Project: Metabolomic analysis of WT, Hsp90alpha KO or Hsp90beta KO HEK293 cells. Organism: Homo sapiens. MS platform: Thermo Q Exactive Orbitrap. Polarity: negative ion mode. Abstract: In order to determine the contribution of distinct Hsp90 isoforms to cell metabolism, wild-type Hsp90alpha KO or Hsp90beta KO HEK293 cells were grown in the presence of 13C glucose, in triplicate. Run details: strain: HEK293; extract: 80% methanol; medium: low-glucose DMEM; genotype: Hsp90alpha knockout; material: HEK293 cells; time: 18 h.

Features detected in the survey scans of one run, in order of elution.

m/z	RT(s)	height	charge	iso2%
221.025	597	9.2e4	-	-
227.971	597	7.3e4	-	-
296.092	597	7.0e4	-	-
178.062	597	6.6e4	-	-
144.078	597	6.4e4	-	-
174.041	597	4.9e4	-	-
365.114	597	4.4e4	-	-
290.062	597	4.3e4	-	-
132.067	597	3.9e4	-	-
143.021	597	3.4e4	-	-
248.053	598	3.6e5	-	-
194.049	598	1.7e5	-	-
194.059	598	1.3e5	-	-
277.059	598	1.1e5	-	-
206.010	598	1.0e5	-	-
123.020	598	9.8e4	-	-
179.014	598	4.9e4	-	-
107.054	598	4.5e4	-	-
87.045	598	4.0e4	-	-
169.051	598	3.3e4	-	-
161.057	599	3.3e5	-	-
392.040	599	1.7e5	-	-
167.968	599	1.4e5	-	-
467.089	599	1.4e5	-	-
303.002	599	1.2e5	-	-
243.966	599	9.2e4	-	-
325.126	599	8.5e4	-	-
331.145	599	7.9e4	-	-
227.087	599	7.4e4	-	-
208.985	599	7.3e4	-	-
239.129	599	5.3e4	-	-
162.056	599	3.2e4	-	-
335.095	601	5.0e4	-	-
587.161	601	4.9e4	-	-
213.026	601	4.1e4	-	-
128.045	601	3.9e4	-	-
511.160	601	3.4e4	-	-
155.035	601	3.1e4	-	-
370.058	602	2.1e5	-	-
328.962	602	8.9e4	-	-
91.031	602	7.4e4	-	-
140.072	602	5.7e4	-	-
402.005	602	4.8e4	-	-
199.098	602	3.6e4	-	-
306.951	602	3.5e4	-	-
279.077	603	3.9e5	-	-
134.895	603	3.8e5	-	-
304.071	603	2.9e5	-	-
126.011	603	2.5e5	-	-
505.106	603	2.0e5	-	-
79.957	603	1.9e5	-	-
418.001	603	1.8e5	-	-
630.126	603	1.2e5	-	-
543.015	603	9.4e4	-	-
218.078	603	8.8e4	-	-
221.984	603	8.0e4	-	-
192.079	603	6.3e4	-	-
243.098	603	5.1e4	-	-
450.128	603	4.9e4	-	-
140.010	603	4.6e4	-	-
109.012	603	3.7e4	-	-
211.061	603	3.5e4	-	-
187.072	603	3.1e4	-	-
521.033	604	4.0e5	-	-
401.130	604	1.9e5	-	-
396.018	604	1.6e5	-	-
184.061	604	9.8e4	-	-
523.029	604	7.9e4	-	-
185.081	604	7.8e4	-	-
195.051	604	6.0e4	-	-
141.092	604	4.1e4	-	-
211.001	605	3.7e5	-	-
202.072	605	3.3e5	-	-
205.082	605	2.2e5	-	-
374.036	605	2.0e5	-	-
341.109	605	1.7e5	-	-
646.054	605	1.7e5	-	-
136.892	605	1.5e5	-	-
167.021	605	1.4e5	-	-
286.978	605	1.2e5	-	-
191.020	605	1.1e5	-	-
771.075	605	1.1e5	-	-
896.095	605	1.0e5	-	-
363.097	605	1.0e5	-	-
292.058	605	8.8e4	-	-
170.997	605	8.7e4	-	-
360.087	605	8.7e4	-	-
192.051	605	8.1e4	-	-
123.992	605	7.9e4	-	-
188.056	605	7.1e4	-	-
347.075	605	5.9e4	-	-
225.054	605	5.6e4	-	-
648.049	605	5.4e4	-	-
316.080	607	4.0e5	-	-
222.046	607	3.8e5	-	-
749.093	607	3.3e5	1	30
347.103	607	3.2e5	-	-
245.114	607	2.3e5	-	-
874.113	607	2.1e5	-	-
143.989	607	1.9e5	-	-
190.039	607	1.7e5	-	-
324.097	607	1.6e5	-	-
318.077	607	1.5e5	-	-
305.064	607	1.4e5	-	-
217.083	607	1.3e5	-	-
250.020	607	1.3e5	-	-
999.134	607	1.2e5	-	-
170.046	607	7.5e4	-	-
143.046	607	7.3e4	-	-
182.059	607	6.9e4	-	-
217.048	607	6.6e4	-	-
156.025	608	2.0e5	-	-
134.943	608	1.7e5	-	-
395.145	608	1.3e5	-	-
876.108	608	1.1e5	-	-
249.109	609	1.4e5	-	-
165.019	609	9.1e4	-	-
132.058	609	9.0e4	-	-
161.981	610	2.3e5	-	-
254.279	610	1.8e5	-	-
461.340	610	1.4e5	-	-
74.265	610	1.3e5	-	-
93.632	610	1.0e5	-	-
265.990	610	9.3e4	-	-
267.987	610	6.1e4	-	-
171.972	611	2.7e5	-	-
246.982	611	1.7e5	-	-
460.992	611	1.1e5	-	-
223.604	611	9.6e4	-	-
534.759	611	6.2e4	-	-
117.104	611	4.6e4	-	-
292.090	613	3.0e5	-	-
72.993	613	1.9e5	-	-
124.045	613	1.9e5	-	-
331.480	613	1.8e5	-	-
259.123	613	1.8e5	-	-
123.999	613	1.7e5	-	-
253.103	613	1.6e5	-	-
173.996	613	1.4e5	-	-
252.973	613	1.1e5	-	-
751.802	613	1.1e5	-	-
295.100	613	5.4e4	-	-
70.029	613	5.3e4	-	-
125.946	614	3.5e5	-	-
303.979	614	2.8e5	-	-
123.949	614	2.7e5	-	-
82.972	614	2.7e5	-	-
207.127	614	2.2e5	-	-
106.923	614	2.1e5	-	-
108.920	614	2.0e5	-	-
286.070	614	1.7e5	-	-
357.981	614	1.1e5	-	-
294.087	614	9.7e4	-	-
142.038	614	4.4e4	-	-
356.983	615	2.4e5	-	-
277.051	615	2.3e5	-	-
123.970	615	2.1e5	-	-
355.984	615	1.9e5	-	-
183.006	615	1.8e5	-	-
199.970	615	1.6e5	-	-
351.600	615	1.4e5	-	-
327.485	615	1.3e5	-	-
107.225	615	1.2e5	-	-
353.987	615	1.2e5	-	-
89.078	615	1.1e5	-	-
236.114	615	6.6e4	-	-
358.979	615	5.6e4	-	-
382.485	615	5.3e4	-	-
498.325	615	5.1e4	-	-
329.483	616	3.3e5	-	-
301.982	616	2.9e5	-	-
288.778	616	2.5e5	-	-
330.481	616	2.3e5	-	-
290.088	616	2.2e5	-	-
354.985	616	2.1e5	-	-
149.075	616	2.0e5	-	-
250.976	616	2.0e5	-	-
182.035	616	1.9e5	-	-
154.993	616	1.8e5	-	-
411.983	616	1.7e5	-	-
291.131	616	1.4e5	-	-
188.067	616	1.4e5	-	-
125.013	616	1.4e5	-	-
91.967	616	1.3e5	-	-
242.134	616	1.1e5	-	-
319.107	616	9.8e4	-	-
101.072	616	6.5e4	-	-
82.470	616	4.0e4	-	-
326.065	617	2.7e5	-	-
462.989	617	1.1e5	-	-
771.074	617	1.0e5	-	-
332.478	617	9.4e4	-	-
364.118	617	9.2e4	-	-
89.080	617	9.2e4	-	-
145.078	618	1.6e5	-	-
409.986	618	1.3e5	-	-
190.015	618	1.3e5	-	-
132.868	618	1.2e5	-	-
110.917	618	9.4e4	-	-
169.025	618	5.1e4	-	-
254.962	618	4.6e4	-	-
145.017	620	3.2e5	-	-
248.979	620	2.7e5	-	-
328.484	620	1.7e5	-	-
125.001	620	1.6e5	-	-
299.985	620	1.5e5	-	-
183.045	620	1.2e5	-	-
290.775	620	7.6e4	-	-
113.989	620	7.5e4	-	-
74.940	621	3.5e5	-	-
288.120	621	1.4e5	-	-
418.000	621	1.3e5	-	-
197.022	621	9.1e4	-	-
128.892	622	4.1e5	-	-
164.012	622	3.9e5	-	-
217.048	622	3.1e5	-	-
133.014	622	2.3e5	-	-
132.886	622	1.7e5	-	-
132.030	622	1.6e5	-	-
166.009	622	1.5e5	-	-
192.958	622	1.4e5	-	-
144.992	622	1.1e5	-	-
344.075	622	1.1e5	-	-
174.040	622	9.8e4	-	-
233.908	622	9.3e4	-	-
366.976	622	8.9e4	-	-
155.010	622	8.7e4	-	-
238.984	622	7.7e4	-	-
240.982	622	7.7e4	-	-
129.032	622	7.2e4	-	-
328.061	622	7.1e4	-	-
464.985	622	6.7e4	-	-
543.015	622	3.6e4	-	-
138.031	622	3.1e4	-	-
133.053	623	2.9e5	-	-
311.109	623	2.4e5	-	-
168.914	623	1.1e5	-	-
78.696	623	9.9e4	-	-
127.047	623	7.7e4	-	-
408.987	623	7.5e4	-	-
70.029	623	6.9e4	-	-
272.008	623	6.0e4	-	-
123.971	623	5.6e4	-	-
838.021	624	7.0e4	-	-
143.046	624	5.6e4	-	-
128.030	625	9.3e4	-	-
126.936	625	6.3e4	-	-
126.998	625	5.7e4	-	-
178.977	625	5.4e4	-	-
91.031	625	5.1e4	-	-
118.969	625	4.7e4	-	-
169.050	625	3.7e4	-	-
148.863	627	1.3e5	-	-
171.972	627	7.6e4	-	-
378.089	627	7.5e4	-	-
136.877	627	6.4e4	-	-
116.929	628	6.5e4	-	-
139.999	628	5.5e4	-	-
210.932	629	3.2e5	-	-
169.020	629	2.9e5	-	-
226.986	629	2.8e5	-	-
82.954	629	2.8e5	-	-
78.959	629	2.3e5	-	-
218.103	629	2.0e5	-	-
96.922	629	1.7e5	-	-
164.839	629	1.5e5	-	-
124.004	629	1.5e5	-	-
292.058	629	1.5e5	-	-
132.043	629	1.4e5	-	-
217.048	629	1.3e5	-	-
145.086	629	1.2e5	-	-
328.962	629	9.4e4	-	-
239.925	629	7.1e4	-	-
328.080	629	6.8e4	-	-
165.019	629	6.5e4	-	-
170.911	629	6.4e4	-	-
350.017	629	5.8e4	-	-
129.058	629	4.1e4	-	-
183.963	630	3.9e5	-	-
316.115	630	3.6e5	-	-
134.943	630	3.1e5	-	-
203.020	630	2.8e5	-	-
224.988	630	2.4e5	-	-
111.998	630	2.1e5	-	-
162.842	630	1.7e5	-	-
158.046	630	1.7e5	-	-
246.020	630	1.4e5	-	-
217.083	630	1.3e5	-	-
263.070	630	1.2e5	-	-
324.061	630	1.2e5	-	-
145.978	630	9.7e4	-	-
205.017	630	9.6e4	-	-
126.905	630	9.4e4	-	-
84.951	630	8.5e4	-	-
391.147	630	8.1e4	-	-
147.975	630	7.6e4	-	-
203.933	630	5.2e4	-	-
153.019	630	5.0e4	-	-
134.056	631	4.2e5	-	-
174.947	631	2.5e5	-	-
347.103	631	2.0e5	-	-
222.066	631	1.9e5	-	-
149.056	631	1.9e5	-	-
237.124	631	1.5e5	-	-
190.039	631	1.3e5	-	-
135.945	631	1.1e5	-	-
314.112	631	1.1e5	-	-
334.101	631	1.1e5	-	-
312.120	631	9.3e4	-	-
292.103	631	8.9e4	-	-
256.050	631	8.6e4	-	-
395.059	631	8.0e4	-	-
309.109	631	7.1e4	-	-
179.046	631	6.9e4	-	-
248.054	631	6.1e4	-	-
77.566	631	5.7e4	-	-
129.030	631	5.2e4	-	-
809.112	633	1.7e5	-	-
293.081	633	1.6e5	-	-
95.025	633	1.5e5	-	-
298.124	633	1.0e5	-	-
84.991	633	8.4e4	-	-
150.886	633	6.8e4	-	-
161.453	633	6.2e4	-	-
110.985	633	5.0e4	-	-
162.982	633	4.9e4	-	-
173.082	634	1.4e5	-	-
159.030	634	1.0e5	-	-
543.063	634	8.3e4	-	-
171.981	634	5.2e4	-	-
161.057	635	1.4e5	-	-
190.072	635	1.3e5	-	-
581.050	635	9.4e4	-	-
115.004	635	8.1e4	-	-
312.062	635	7.7e4	-	-
135.895	635	7.4e4	-	-
357.141	635	6.6e4	-	-
389.039	635	6.3e4	-	-
792.145	635	5.7e4	-	-
140.994	635	5.6e4	-	-
703.104	636	3.3e5	1	39
229.083	636	3.1e5	-	-
213.017	636	2.9e5	-	-
77.567	636	1.2e5	-	-
206.049	636	1.1e5	-	-
545.070	636	1.1e5	-	-
339.063	636	1.1e5	-	-
200.056	636	9.2e4	-	-
170.833	636	8.9e4	-	-
216.018	636	6.3e4	-	-
186.052	636	6.1e4	-	-
216.173	636	5.7e4	-	-
148.061	637	2.3e5	-	-
136.892	637	1.6e5	-	-
132.954	637	1.5e5	-	-
662.609	637	1.4e5	1	-
667.124	637	1.3e5	-	-
228.051	637	1.2e5	-	-
993.681	637	1.1e5	2	-
112.015	637	9.3e4	-	-
446.145	637	6.8e4	-	-
778.032	637	6.4e4	-	-
213.008	637	5.9e4	-	-
98.974	637	5.5e4	-	-
173.045	637	5.2e4	-	-
387.041	637	5.1e4	-	-
720.070	638	4.0e5	1	39
286.070	638	2.6e5	-	-
702.094	638	1.6e5	-	-
282.065	638	1.2e5	-	-
132.058	638	8.3e4	-	-
393.061	638	7.3e4	-	-
97.973	638	6.8e4	-	-
357.107	638	6.4e4	-	-
877.175	638	6.3e4	-	-
168.836	638	6.3e4	-	-
348.108	640	2.3e5	-	-
362.102	640	9.5e4	-	-
310.123	640	6.3e4	-	-
143.022	641	2.2e5	-	-
358.126	641	1.5e5	-	-
104.063	641	1.0e5	-	-
288.085	641	9.5e4	-	-
78.238	641	9.0e4	-	-
391.123	641	7.7e4	-	-
421.158	641	7.5e4	-	-
417.109	641	6.2e4	-	-
312.760	641	6.0e4	-	-
438.149	642	4.0e5	-	-
186.108	642	2.4e5	-	-
180.088	642	2.0e5	-	-
269.145	642	1.6e5	-	-
246.057	642	1.6e5	-	-
272.007	642	1.4e5	-	-
171.066	642	1.2e5	-	-
350.104	642	9.1e4	-	-
123.009	642	8.4e4	-	-
78.285	642	8.2e4	-	-
273.101	642	7.6e4	-	-
251.097	642	6.8e4	-	-
